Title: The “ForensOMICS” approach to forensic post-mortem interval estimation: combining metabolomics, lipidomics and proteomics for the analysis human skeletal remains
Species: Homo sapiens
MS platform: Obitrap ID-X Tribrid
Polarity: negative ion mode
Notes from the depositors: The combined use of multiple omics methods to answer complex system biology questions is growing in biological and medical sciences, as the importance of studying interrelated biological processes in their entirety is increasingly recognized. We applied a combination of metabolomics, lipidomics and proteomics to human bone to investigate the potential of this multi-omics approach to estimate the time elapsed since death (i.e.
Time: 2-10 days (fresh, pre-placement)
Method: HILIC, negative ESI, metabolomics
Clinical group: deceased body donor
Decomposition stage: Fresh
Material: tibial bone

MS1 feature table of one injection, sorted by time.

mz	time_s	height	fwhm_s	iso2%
1038.714	503	6.4e4	7	-
1183.950	503	5.4e4	3	-
1128.721	503	4.5e4	3	-
773.566	503	4.4e4	3	-
1069.864	503	4.1e4	3	-
953.728	504	9.4e4	10	-
813.605	504	7.3e4	12	-
794.612	504	6.4e4	4	-
861.607	504	5.7e4	6	-
861.644	504	4.9e4	3	-
446.261	504	4.0e4	5	-
599.327	504	3.8e4	3	-
855.615	504	7.6e4	4	-
927.666	504	6.6e4	10	-
1029.539	504	4.7e4	3	-
867.549	504	3.9e4	4	-
1096.883	505	2.1e5	6	24
895.644	505	9.1e4	11	-
1168.922	505	9.0e4	4	-
890.670	505	8.3e4	6	-
1053.716	505	4.5e4	2	-
800.587	505	2.4e5	5	-
519.389	505	8.9e4	6	-
899.632	505	8.2e4	11	-
877.590	505	5.1e4	5	-
961.551	506	1.3e5	5	-
744.552	506	1.0e5	4	-
1040.734	506	7.0e4	16	-
967.569	506	6.2e4	7	-
687.429	506	4.4e4	26	-
778.586	506	4.0e4	10	-
598.539	507	1.6e5	5	-
759.576	507	9.5e4	9	-
780.565	507	8.5e4	6	-
1089.757	507	6.0e4	13	-
1026.743	507	4.4e4	10	-
801.583	507	1.4e5	7	-
847.580	507	1.1e5	7	-
887.593	507	9.9e4	3	-
932.684	507	9.5e4	14	-
974.678	507	8.3e4	7	-
1065.736	507	7.4e4	30	-
637.503	507	4.2e4	9	-
1121.895	508	2.3e5	6	49
1027.705	508	1.9e5	17	-
681.509	508	1.1e5	9	-
783.390	508	8.4e4	4	-
795.929	508	8.2e4	3	-
993.584	508	5.6e4	15	-
568.529	508	1.2e5	5	-
841.650	508	1.1e5	6	-
1193.935	508	9.8e4	7	-
847.664	508	7.8e4	4	-
1088.759	508	7.8e4	6	-
1003.774	508	7.3e4	12	-
733.438	508	7.1e4	4	-
842.652	509	1.2e5	5	-
987.566	509	1.2e5	6	-
908.648	509	1.1e5	32	-
903.605	509	6.4e4	8	-
916.693	509	5.1e4	16	-
931.682	509	1.1e5	13	-
1053.723	509	5.2e4	5	-
675.389	509	4.4e4	33	-
868.653	510	1.4e5	21	-
793.580	510	1.0e5	7	-
906.668	510	8.8e4	18	-
819.596	510	7.9e4	8	-
874.601	510	4.9e4	7	-
463.326	510	4.6e4	16	-
1055.552	510	4.5e4	4	-
797.611	510	4.3e4	4	-
977.689	511	2.1e5	28	-
757.560	511	1.4e5	6	-
1075.835	511	7.4e4	9	-
1052.806	511	5.2e4	6	-
926.655	511	4.8e4	7	-
700.443	511	4.2e4	5	-
880.657	511	1.6e5	22	-
862.641	511	1.5e5	7	-
1037.707	511	9.8e4	10	-
733.552	511	5.1e4	8	-
902.641	511	4.1e4	3	-
883.645	512	1.3e5	9	-
741.565	512	1.2e5	9	-
888.656	512	7.4e4	10	-
927.668	512	6.7e4	9	-
477.342	512	4.2e4	16	-
800.623	512	2.0e5	5	-
801.625	512	1.8e5	5	-
1011.707	512	1.7e5	29	-
832.660	512	6.8e4	6	-
663.519	512	6.4e4	6	-
653.491	512	6.0e4	5	-
455.248	512	5.8e4	20	-
674.463	512	4.4e4	5	-
649.551	513	1.4e5	6	-
1073.746	513	1.0e5	19	-
564.534	513	9.8e4	4	-
852.655	513	1.7e5	6	-
1038.708	513	7.6e4	12	-
707.526	513	6.9e4	5	-
930.683	513	6.2e4	7	-
928.675	513	5.3e4	23	-
760.576	513	5.2e4	19	-
899.651	513	4.0e4	5	-
840.626	514	1.7e5	9	-
873.643	514	5.4e4	12	-
794.615	514	4.6e4	4	-
1053.811	514	4.6e4	12	-
915.693	515	1.1e5	18	-
869.629	515	7.5e4	13	-
704.546	515	5.4e4	11	-
887.664	515	5.3e4	15	-
857.672	516	1.9e5	8	28
1056.739	516	6.3e4	34	-
742.568	516	6.1e4	9	-
875.683	516	2.3e5	6	-
953.685	516	1.7e5	23	-
719.578	516	5.8e4	5	-
1101.855	516	5.6e4	18	-
1038.729	516	4.1e4	4	-
759.612	517	1.2e5	9	-
826.639	517	9.7e4	6	-
853.638	518	1.5e5	7	-
797.612	518	1.0e5	6	-
653.545	518	5.2e4	7	-
652.542	518	4.4e4	7	-
1104.715	518	4.4e4	10	-
1095.687	518	4.1e4	14	-
1037.696	519	4.5e4	5	-
926.726	519	1.8e5	8	-
626.526	519	8.1e4	6	-
980.754	519	6.3e4	4	-
737.592	520	1.6e5	6	-
1079.694	520	7.7e4	6	-
1103.712	520	7.1e4	11	-
871.624	520	4.6e4	6	-
1089.707	520	4.3e4	17	-
732.438	520	1.7e5	91	-
885.630	520	1.3e5	5	-
1076.766	520	9.4e4	26	-
1051.757	520	8.7e4	20	-
845.610	520	7.5e4	13	-
356.279	520	4.7e4	3	-
1019.716	521	1.1e5	8	-
869.669	521	9.6e4	13	-
933.661	521	6.0e4	15	-
781.576	521	5.5e4	6	-
757.561	521	4.1e4	4	-
1090.731	521	4.1e4	4	-
825.637	522	5.6e4	5	-
632.487	522	4.5e4	5	-
1115.718	522	4.5e4	15	-
874.607	522	4.3e4	3	-
1024.734	522	1.9e5	35	-
767.575	522	5.4e4	25	-
1129.729	522	4.4e4	19	-
664.577	522	4.3e4	8	-
1039.735	523	1.1e5	27	-
811.591	523	9.5e4	6	-
599.327	523	5.8e4	21	-
901.675	523	5.4e4	5	-
1081.715	523	5.4e4	25	-
1099.725	523	3.9e4	18	-
926.700	523	8.3e4	13	-
820.633	523	6.2e4	6	-
1080.698	523	4.2e4	9	-
1053.721	523	4.1e4	23	-
1002.719	524	8.6e4	4	-
792.609	524	1.8e5	4	21
1044.736	524	1.7e5	16	-
1075.762	524	1.4e5	22	-
927.709	524	1.0e5	17	-
846.646	524	7.8e4	8	-
813.602	524	7.4e4	14	-
905.665	524	7.4e4	10	-
797.577	524	5.6e4	4	-
570.337	524	5.3e4	14	-
872.660	525	6.3e4	4	-
873.659	525	5.6e4	4	-
1105.715	525	4.9e4	17	-
861.643	525	7.7e4	19	-
765.618	527	9.8e4	12	-
698.586	527	4.7e4	7	-
790.404	527	4.5e4	23	-
708.613	527	2.3e5	5	11
1043.733	527	2.3e5	7	-
1050.749	527	1.7e5	41	-
624.555	527	1.6e5	5	-
440.887	527	1.1e5	28	-
1057.708	527	1.0e5	22	-
695.580	527	1.0e5	4	-
1019.700	527	6.5e4	3	-
823.591	527	5.5e4	5	-
818.622	527	4.9e4	2	-
859.627	528	7.1e4	5	-
1039.702	528	6.3e4	13	-
960.676	528	4.9e4	11	-
837.643	528	1.7e5	5	-
